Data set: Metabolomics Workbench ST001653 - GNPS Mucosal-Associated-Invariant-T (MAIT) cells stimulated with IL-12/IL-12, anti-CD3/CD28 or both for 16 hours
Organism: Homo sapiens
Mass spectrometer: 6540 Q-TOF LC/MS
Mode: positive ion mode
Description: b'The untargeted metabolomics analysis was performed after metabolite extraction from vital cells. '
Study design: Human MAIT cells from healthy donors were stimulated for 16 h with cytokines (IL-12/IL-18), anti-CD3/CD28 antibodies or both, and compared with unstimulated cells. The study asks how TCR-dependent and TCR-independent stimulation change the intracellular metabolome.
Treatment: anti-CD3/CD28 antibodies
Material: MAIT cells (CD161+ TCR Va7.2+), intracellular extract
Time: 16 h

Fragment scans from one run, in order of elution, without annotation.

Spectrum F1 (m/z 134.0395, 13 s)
(60.987, 100)
(61.010, 6)
(61.025, 3)
(75.001, 69)
(75.036, 3)
(77.939, 27)
(84.960, 5)
(93.012, 12)
(93.037, 2)
(118.919, 30)

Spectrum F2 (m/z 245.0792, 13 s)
(84.078, 52)
(84.959, 100)
(113.906, 57)
(129.901, 38)
(145.911, 56)
(172.859, 7)
(209.873, 75)
(210.866, 11)
(210.920, 40)
(226.960, 29)

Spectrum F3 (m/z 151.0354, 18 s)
(66.019, 100)
(67.020, 38)
(67.934, 10)
(68.982, 20)
(69.982, 78)
(81.075, 10)
(92.966, 24)
(98.940, 21)
(111.010, 23)
(134.155, 14)

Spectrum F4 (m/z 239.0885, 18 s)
(81.967, 19)
(91.979, 84)
(93.902, 21)
(94.964, 27)
(135.868, 46)
(151.922, 100)
(200.855, 20)
(221.070, 28)
(226.868, 33)
(229.837, 25)

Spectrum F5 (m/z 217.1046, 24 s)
(70.896, 6)
(92.966, 55)
(92.993, 4)
(105.968, 6)
(113.907, 100)
(136.919, 25)
(154.907, 76)
(154.962, 4)
(198.932, 21)
(203.989, 12)

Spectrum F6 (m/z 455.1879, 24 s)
(106.936, 19)
(136.058, 61)
(208.052, 29)
(222.879, 17)
(299.805, 42)
(351.826, 91)
(404.716, 15)
(419.921, 19)
(429.719, 92)
(455.189, 100)

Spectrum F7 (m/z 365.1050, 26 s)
(60.043, 92)
(84.959, 83)
(85.021, 12)
(267.084, 25)
(283.796, 28)
(288.824, 16)
(299.328, 100)
(302.827, 89)
(321.812, 21)
(365.102, 28)

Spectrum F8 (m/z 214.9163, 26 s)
(84.962, 51)
(96.960, 41)
(97.981, 58)
(101.060, 100)
(111.043, 92)
(111.892, 15)
(139.008, 16)
(142.966, 45)
(173.080, 35)
(198.925, 16)

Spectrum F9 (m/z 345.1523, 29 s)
(98.962, 29)
(131.033, 20)
(135.052, 84)
(136.060, 100)
(164.870, 24)
(249.869, 27)
(260.836, 48)
(277.336, 74)
(288.861, 42)
(298.945, 19)

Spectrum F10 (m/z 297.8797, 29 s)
(84.957, 47)
(93.973, 77)
(178.008, 18)
(233.861, 100)
(239.181, 18)
(239.262, 17)
(259.770, 13)
(269.090, 68)
(281.309, 14)
(281.908, 15)

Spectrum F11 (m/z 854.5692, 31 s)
(210.255, 11)
(261.062, 16)
(268.261, 19)
(428.109, 38)
(464.969, 18)
(508.872, 14)
(652.775, 26)
(769.009, 100)
(837.510, 24)
(838.549, 27)

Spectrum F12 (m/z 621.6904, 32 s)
(90.976, 100)
(99.966, 24)
(271.102, 17)
(362.659, 16)
(410.739, 12)
(530.147, 84)
(565.588, 19)
(573.162, 59)
(585.999, 20)
(602.171, 16)

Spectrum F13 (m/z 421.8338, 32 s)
(129.932, 16)
(237.284, 12)
(258.831, 100)
(308.320, 74)
(312.357, 34)
(324.820, 29)
(342.122, 7)
(347.855, 30)
(347.904, 4)
(410.323, 11)

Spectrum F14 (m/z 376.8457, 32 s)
(129.995, 26)
(136.060, 66)
(136.904, 59)
(179.906, 100)
(209.881, 25)
(297.809, 24)
(300.834, 100)
(321.822, 31)
(324.247, 24)
(344.702, 57)

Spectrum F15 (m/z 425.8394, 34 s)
(243.012, 28)
(264.804, 54)
(280.764, 33)
(301.333, 47)
(312.956, 26)
(326.794, 49)
(349.798, 45)
(356.294, 100)
(380.398, 31)
(402.264, 75)

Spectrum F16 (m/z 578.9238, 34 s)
(136.059, 79)
(232.132, 20)
(425.851, 15)
(457.788, 25)
(482.355, 72)
(496.181, 100)
(511.130, 66)
(513.725, 17)
(523.152, 34)
(544.695, 26)

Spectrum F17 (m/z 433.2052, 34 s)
(84.955, 43)
(156.112, 12)
(173.079, 60)
(304.044, 30)
(322.794, 48)
(329.081, 14)
(347.823, 47)
(352.784, 21)
(360.791, 100)
(397.824, 36)

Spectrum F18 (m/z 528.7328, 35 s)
(405.068, 11)
(405.871, 40)
(412.796, 39)
(414.798, 68)
(431.687, 92)
(431.732, 14)
(434.220, 25)
(445.722, 21)
(474.209, 100)
(480.407, 24)

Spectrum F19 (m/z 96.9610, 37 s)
(80.972, 100)

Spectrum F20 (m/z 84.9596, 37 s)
(62.898, 45)
(70.941, 53)
(84.959, 100)

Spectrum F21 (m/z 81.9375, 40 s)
(61.558, 10)
(65.965, 74)
(81.936, 100)

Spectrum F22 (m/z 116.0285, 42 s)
(65.036, 15)
(66.892, 6)
(72.937, 34)
(72.960, 3)
(72.985, 3)
(75.002, 100)
(79.938, 36)
(102.924, 25)

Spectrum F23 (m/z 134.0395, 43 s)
(60.988, 53)
(64.927, 48)
(64.935, 55)
(74.931, 41)
(75.000, 28)
(88.039, 95)
(90.952, 22)
(91.052, 100)
(92.902, 56)
(102.011, 69)

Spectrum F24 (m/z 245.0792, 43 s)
(84.961, 88)
(84.999, 6)
(111.888, 8)
(137.976, 100)
(138.035, 5)
(157.895, 34)
(160.061, 52)
(172.858, 69)
(209.871, 53)
(212.868, 29)

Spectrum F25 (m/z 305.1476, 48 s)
(84.079, 41)
(129.878, 57)
(130.990, 38)
(143.012, 31)
(159.876, 38)
(185.057, 82)
(187.051, 34)
(257.129, 64)
(259.142, 100)
(260.144, 50)

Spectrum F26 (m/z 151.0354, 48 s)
(60.984, 22)
(64.949, 17)
(66.018, 44)
(67.019, 23)
(67.945, 18)
(68.982, 100)
(69.981, 17)
(70.979, 20)
(111.008, 23)
(112.007, 18)

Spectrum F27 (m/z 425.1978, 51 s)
(84.960, 20)
(186.084, 21)
(221.123, 23)
(263.149, 100)
(263.274, 20)
(315.288, 34)
(316.784, 30)
(377.829, 21)
(407.182, 22)
(425.204, 78)

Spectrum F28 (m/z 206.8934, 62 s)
(80.948, 100)
(80.993, 4)
(115.019, 6)
(130.019, 12)

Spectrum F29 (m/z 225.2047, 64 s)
(128.918, 100)
(128.954, 5)
(132.811, 40)
(174.544, 12)
(214.111, 19)

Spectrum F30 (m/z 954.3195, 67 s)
(80.947, 67)
(138.906, 59)
(157.165, 56)
(561.716, 26)
(604.573, 65)
(613.625, 27)
(664.518, 57)
(780.447, 100)
(781.523, 26)
(782.444, 65)

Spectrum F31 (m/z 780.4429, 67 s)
(80.946, 100)
(196.866, 62)
(200.856, 28)
(256.819, 40)
(430.691, 95)
(432.692, 54)
(544.611, 32)
(548.605, 82)
(550.605, 47)
(666.527, 44)

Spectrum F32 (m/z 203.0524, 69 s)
(68.097, 11)
(84.082, 14)
(86.099, 20)
(112.110, 100)
(129.139, 46)
(130.137, 8)
(130.152, 3)
(175.162, 5)

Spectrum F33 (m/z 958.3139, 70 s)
(80.945, 14)
(228.145, 8)
(276.813, 13)
(666.525, 18)
(670.507, 15)
(726.471, 16)
(782.439, 52)
(784.439, 100)
(784.839, 11)
(787.424, 8)

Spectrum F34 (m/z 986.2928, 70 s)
(80.948, 100)
(80.977, 8)
(167.799, 13)
(195.820, 10)
(227.972, 8)
(290.313, 34)
(527.921, 10)
(719.415, 16)
(729.895, 10)
(935.155, 7)

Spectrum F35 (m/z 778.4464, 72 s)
(196.864, 30)
(254.826, 38)
(428.698, 44)
(488.654, 100)
(546.618, 25)
(548.608, 26)
(606.573, 73)
(664.523, 95)
(720.478, 54)
(778.435, 23)

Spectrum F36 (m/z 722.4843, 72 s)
(80.949, 41)
(256.821, 100)
(258.815, 25)
(316.767, 18)
(372.735, 84)
(432.690, 49)
(488.651, 44)
(490.652, 45)
(492.652, 35)
(548.608, 52)

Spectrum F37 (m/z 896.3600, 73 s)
(138.904, 34)
(312.778, 35)
(386.760, 52)
(546.612, 27)
(548.608, 39)
(660.523, 23)
(664.532, 38)
(722.491, 37)
(780.444, 100)
(782.447, 35)

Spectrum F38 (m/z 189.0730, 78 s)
(71.051, 44)
(84.082, 100)
(87.044, 69)
(87.067, 7)
(130.085, 84)
(172.132, 76)
(189.072, 76)

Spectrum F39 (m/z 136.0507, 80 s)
(60.542, 5)
(63.122, 7)
(80.948, 100)
(80.982, 2)
(81.264, 3)
(114.748, 8)
(129.312, 2)

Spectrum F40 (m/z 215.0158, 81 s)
(90.977, 44)
(130.047, 100)
(130.098, 15)
(130.130, 4)
(138.998, 62)
(139.034, 5)
(139.052, 3)
(160.814, 4)

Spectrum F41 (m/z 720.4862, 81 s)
(256.820, 100)
(257.093, 27)
(372.738, 70)
(374.731, 37)
(472.778, 32)
(486.654, 91)
(488.653, 69)
(488.881, 21)
(546.608, 82)
(606.566, 28)

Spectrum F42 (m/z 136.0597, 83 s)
(63.998, 15)
(70.065, 43)
(80.945, 95)
(80.969, 8)
(94.063, 100)
(94.095, 7)

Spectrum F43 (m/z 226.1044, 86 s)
(70.065, 40)
(70.084, 7)
(104.873, 8)
(112.050, 100)
(112.098, 9)

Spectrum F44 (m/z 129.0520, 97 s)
(71.063, 31)
(109.367, 100)
(109.402, 8)

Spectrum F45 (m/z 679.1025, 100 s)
(343.243, 6)
(343.335, 5)
(406.008, 12)
(407.009, 4)
(485.390, 5)
(550.040, 4)
(569.018, 2)
(661.083, 14)
(665.083, 6)
(679.103, 100)

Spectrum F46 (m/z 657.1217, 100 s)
(75.958, 6)
(135.001, 12)
(350.039, 20)
(351.041, 16)
(370.734, 9)
(384.018, 12)
(384.977, 6)
(428.703, 23)
(528.076, 31)
(657.121, 100)

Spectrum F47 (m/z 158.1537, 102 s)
(67.055, 53)
(80.944, 40)
(86.096, 100)
(93.056, 43)
(95.121, 22)
(158.150, 64)

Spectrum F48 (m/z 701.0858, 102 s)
(149.061, 2)
(188.972, 4)
(290.786, 8)
(397.404, 3)
(421.789, 10)
(526.634, 2)
(574.045, 7)
(611.539, 5)
(689.760, 5)
(701.083, 100)

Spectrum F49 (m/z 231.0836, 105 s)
(108.081, 100)
(128.047, 14)
(129.100, 70)
(132.967, 10)
(204.081, 89)
(204.106, 18)

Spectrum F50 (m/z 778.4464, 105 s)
(80.933, 54)
(196.867, 47)
(256.820, 94)
(430.698, 60)
(488.650, 100)
(546.611, 89)
(660.530, 70)
(662.530, 53)
(722.481, 64)
(778.445, 49)

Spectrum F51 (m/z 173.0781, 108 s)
(71.066, 17)
(90.904, 86)
(92.899, 74)
(97.969, 37)
(114.100, 54)
(116.069, 49)
(131.929, 55)
(133.928, 100)
(158.089, 37)
(158.972, 16)

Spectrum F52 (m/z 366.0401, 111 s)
(62.981, 100)
(80.947, 70)
(133.936, 18)
(146.018, 35)
(184.098, 54)
(262.029, 47)
(263.028, 42)
(296.126, 23)
(348.347, 22)
(348.677, 15)

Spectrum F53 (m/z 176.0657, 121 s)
(70.063, 58)
(88.074, 63)
(88.095, 7)
(93.898, 82)
(93.924, 7)
(93.943, 2)
(120.081, 52)
(131.009, 6)
(149.022, 100)
(149.088, 3)

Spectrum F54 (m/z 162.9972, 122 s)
(77.154, 13)
(77.582, 10)
(97.367, 28)
(101.656, 20)
(120.083, 100)
(122.091, 15)
(124.067, 17)
(126.276, 16)
(137.336, 65)

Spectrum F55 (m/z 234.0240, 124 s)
(113.964, 5)
(132.969, 12)
(174.099, 14)
(176.066, 100)
(176.122, 4)
(176.138, 2)
(193.148, 7)

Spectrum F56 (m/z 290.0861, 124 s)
(86.058, 33)
(86.097, 27)
(131.950, 8)
(147.977, 5)
(160.136, 18)
(176.065, 100)
(176.091, 47)
(187.105, 4)
(192.957, 27)
(244.992, 11)

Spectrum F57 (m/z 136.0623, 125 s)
(65.014, 67)
(65.041, 4)
(66.035, 19)
(69.033, 100)
(81.085, 19)
(94.038, 30)
(96.053, 10)
(119.036, 62)
(119.073, 8)
(136.059, 92)

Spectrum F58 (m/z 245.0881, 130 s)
(76.926, 100)
(76.951, 9)
(76.965, 6)
(82.945, 83)
(82.971, 10)
(83.967, 16)
(180.005, 8)

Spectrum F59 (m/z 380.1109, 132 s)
(80.948, 100)
(85.041, 23)
(91.060, 41)
(116.018, 36)
(142.031, 60)
(148.041, 72)
(149.017, 60)
(233.055, 27)
(235.050, 51)
(273.051, 52)

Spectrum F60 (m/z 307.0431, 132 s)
(76.021, 67)
(82.943, 35)
(84.042, 100)
(92.017, 57)
(107.990, 90)
(156.951, 27)
(174.997, 82)
(181.050, 88)
(187.051, 25)
(243.089, 46)

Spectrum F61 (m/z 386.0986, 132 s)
(82.946, 58)
(256.265, 57)
(257.946, 25)
(264.039, 100)
(289.957, 59)
(293.056, 53)
(311.061, 47)
(313.058, 75)
(330.079, 21)
(386.094, 88)

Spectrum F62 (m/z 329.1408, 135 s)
(98.027, 27)
(136.062, 48)
(161.151, 14)
(168.169, 7)
(170.017, 100)
(170.063, 6)
(176.064, 80)
(271.984, 77)
(272.041, 5)

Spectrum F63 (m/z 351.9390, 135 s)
(102.091, 100)
(137.965, 40)
(155.865, 17)
(164.928, 36)
(176.064, 33)
(177.067, 39)
(238.091, 12)
(264.181, 20)
(276.097, 91)
(311.211, 46)

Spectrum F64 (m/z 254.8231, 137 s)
(73.029, 45)
(80.948, 100)
(82.944, 45)
(104.106, 97)
(113.962, 23)
(166.062, 37)
(178.068, 15)
(184.070, 22)
(195.108, 25)
(209.928, 21)

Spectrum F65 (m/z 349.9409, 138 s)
(80.947, 37)
(136.059, 56)
(136.089, 7)
(174.992, 100)
(175.059, 4)
(176.065, 97)
(208.096, 17)
(221.080, 5)
(248.077, 47)
(294.152, 4)

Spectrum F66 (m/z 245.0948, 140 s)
(66.077, 17)
(66.087, 6)
(81.068, 40)
(186.911, 59)
(186.969, 5)
(245.098, 100)

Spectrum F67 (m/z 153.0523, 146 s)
(92.969, 16)
(93.071, 80)
(93.112, 7)
(110.103, 100)

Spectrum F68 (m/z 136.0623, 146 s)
(94.037, 100)
(94.067, 5)
(121.038, 69)
(121.070, 8)
(136.063, 80)

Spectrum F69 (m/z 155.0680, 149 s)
(72.986, 77)
(73.021, 4)
(73.100, 27)
(93.990, 20)
(95.060, 100)

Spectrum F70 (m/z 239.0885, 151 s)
(84.080, 29)
(84.097, 8)
(91.965, 12)
(146.893, 35)
(149.057, 39)
(150.907, 11)
(152.106, 48)
(154.075, 100)
(154.110, 11)
(239.090, 70)

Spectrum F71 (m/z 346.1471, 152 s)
(136.061, 40)
(157.083, 3)
(168.964, 64)
(169.009, 7)
(179.923, 15)
(179.948, 2)
(210.075, 21)
(245.811, 40)
(313.789, 14)
(346.144, 100)

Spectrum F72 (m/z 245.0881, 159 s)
(70.064, 26)
(80.947, 22)
(85.063, 35)
(85.081, 6)
(86.094, 99)
(102.089, 35)
(110.058, 100)
(110.103, 5)
(128.069, 50)
(245.091, 22)

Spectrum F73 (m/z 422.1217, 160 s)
(80.947, 11)
(115.035, 74)
(133.043, 41)
(188.039, 33)
(220.933, 57)
(275.067, 14)
(276.069, 56)
(306.848, 37)
(307.897, 36)
(312.825, 100)

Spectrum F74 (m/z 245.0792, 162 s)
(66.019, 33)
(84.956, 100)
(86.906, 74)
(91.055, 76)
(117.000, 13)
(147.910, 72)
(183.111, 72)
(188.904, 71)
(208.927, 38)
(230.180, 65)

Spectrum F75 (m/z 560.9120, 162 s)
(98.874, 24)
(136.060, 100)
(164.061, 21)
(178.075, 74)
(257.175, 16)
(295.016, 31)
(308.759, 27)
(400.892, 26)
(467.687, 36)
(503.028, 35)

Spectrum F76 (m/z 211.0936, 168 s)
(93.070, 51)
(95.958, 10)
(105.092, 21)
(110.069, 66)
(127.978, 50)
(152.975, 16)
(167.174, 10)
(195.068, 62)
(196.077, 100)
(196.137, 19)

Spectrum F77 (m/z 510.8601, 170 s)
(80.947, 20)
(198.862, 17)
(213.059, 8)
(334.774, 21)
(349.333, 7)
(361.026, 19)
(407.227, 7)
(474.781, 8)
(482.224, 7)
(510.858, 100)

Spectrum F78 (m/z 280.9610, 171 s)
(62.981, 92)
(84.958, 53)
(114.997, 49)
(119.036, 45)
(136.059, 100)
(136.074, 65)
(164.926, 58)
(206.089, 72)
(223.022, 58)
(265.076, 77)

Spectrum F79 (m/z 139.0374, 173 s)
(72.936, 66)
(81.054, 31)
(96.958, 9)
(97.967, 100)
(98.960, 35)
(99.936, 10)
(99.981, 11)
(100.931, 29)
(120.956, 12)
(128.938, 25)

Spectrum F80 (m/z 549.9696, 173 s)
(97.030, 46)
(136.062, 100)
(302.878, 29)
(378.891, 25)
(433.976, 31)
(436.669, 28)
(446.722, 23)
(451.989, 33)
(531.965, 99)
(532.968, 23)

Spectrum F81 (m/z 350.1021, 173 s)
(77.017, 69)
(118.030, 46)
(136.060, 100)
(148.071, 35)
(149.067, 60)
(162.023, 31)
(176.094, 76)
(179.852, 41)
(203.220, 33)
(294.976, 36)

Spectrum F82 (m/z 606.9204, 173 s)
(80.946, 64)
(137.060, 100)
(152.054, 81)
(231.076, 73)
(247.065, 71)
(446.878, 87)
(475.883, 61)
(517.892, 43)
(554.581, 39)
(560.910, 51)

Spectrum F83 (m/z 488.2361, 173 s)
(82.943, 31)
(84.080, 50)
(129.102, 100)
(130.047, 33)
(226.117, 77)
(235.071, 91)
(355.157, 34)
(362.899, 32)
(373.170, 45)
(488.229, 81)

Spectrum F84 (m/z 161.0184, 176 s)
(64.893, 7)
(90.076, 8)
(119.035, 100)
(119.092, 4)
(149.141, 12)

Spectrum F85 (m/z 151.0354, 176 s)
(66.018, 32)
(68.982, 100)
(69.007, 7)
(69.020, 4)
(69.945, 8)
(69.984, 27)
(69.999, 6)
(70.980, 9)
(83.012, 8)

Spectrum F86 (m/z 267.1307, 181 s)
(77.959, 5)
(83.070, 12)
(83.082, 15)
(118.087, 18)
(125.007, 10)
(154.889, 22)
(178.071, 44)
(201.236, 7)
(263.123, 5)
(267.130, 100)

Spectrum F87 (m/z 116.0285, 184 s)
(60.986, 23)
(70.064, 22)
(72.936, 43)
(74.931, 43)
(75.001, 51)
(75.017, 11)
(75.030, 5)
(90.903, 100)
(90.933, 7)

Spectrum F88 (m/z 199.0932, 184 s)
(62.059, 100)
(84.043, 41)
(84.071, 2)
(102.088, 49)
(113.962, 27)
(168.124, 10)
(184.170, 28)

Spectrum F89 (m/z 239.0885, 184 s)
(74.931, 100)
(84.964, 10)
(100.974, 58)
(101.003, 7)
(112.114, 100)
(136.920, 25)
(148.838, 29)
(149.012, 22)
(157.946, 18)
(223.079, 47)

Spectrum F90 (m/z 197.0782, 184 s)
(98.984, 80)
(102.944, 50)
(105.976, 100)
(118.917, 63)
(120.954, 83)
(138.961, 51)
(150.963, 49)
(167.126, 82)
(181.086, 63)
(182.150, 73)

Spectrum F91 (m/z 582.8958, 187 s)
(123.908, 28)
(145.027, 49)
(152.053, 64)
(263.146, 65)
(268.840, 100)
(332.021, 50)
(405.879, 36)
(451.512, 29)
(469.874, 31)
(506.660, 34)

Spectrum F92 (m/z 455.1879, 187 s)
(61.040, 23)
(77.096, 13)
(117.917, 4)
(195.975, 14)
(205.120, 19)
(281.216, 6)
(294.720, 28)
(335.172, 3)
(395.429, 17)
(455.185, 100)

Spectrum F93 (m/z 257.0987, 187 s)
(84.079, 100)
(84.102, 13)
(86.097, 64)
(86.113, 14)
(104.106, 53)
(104.140, 3)
(105.109, 29)
(114.939, 7)
(189.874, 21)
(255.199, 13)

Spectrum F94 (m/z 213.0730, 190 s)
(72.080, 100)
(81.950, 45)
(84.957, 19)
(85.945, 51)
(113.964, 64)
(116.104, 84)
(125.066, 18)
(151.034, 77)
(174.965, 58)
(181.942, 33)

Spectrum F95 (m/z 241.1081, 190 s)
(76.926, 12)
(112.906, 30)
(140.141, 25)
(172.988, 100)
(182.080, 67)
(182.912, 42)
(182.936, 7)
(189.036, 29)
(190.171, 5)

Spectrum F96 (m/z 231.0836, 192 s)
(81.069, 100)
(84.046, 68)
(93.069, 74)
(136.038, 43)
(150.911, 45)
(156.885, 59)
(157.161, 18)
(173.203, 34)
(178.124, 35)
(194.924, 83)

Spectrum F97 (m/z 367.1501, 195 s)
(119.963, 60)
(129.070, 89)
(144.083, 100)
(145.082, 74)
(154.060, 59)
(175.035, 41)
(229.093, 98)
(230.080, 97)
(240.098, 60)
(332.110, 59)

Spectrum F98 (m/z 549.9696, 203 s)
(99.038, 16)
(136.060, 100)
(177.062, 22)
(232.083, 19)
(366.795, 10)
(378.887, 10)
(502.794, 12)
(513.943, 11)
(531.963, 17)
(532.957, 13)

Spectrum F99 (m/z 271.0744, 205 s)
(86.993, 57)
(136.061, 41)
(138.068, 37)
(138.983, 59)
(149.073, 56)
(152.068, 100)
(153.073, 54)
(175.084, 25)
(176.093, 39)
(259.765, 22)

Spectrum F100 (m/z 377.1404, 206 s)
(136.061, 33)
(162.020, 77)
(162.075, 3)
(231.076, 25)
(236.019, 18)
(240.863, 22)
(268.807, 24)
(291.062, 13)
(377.141, 100)
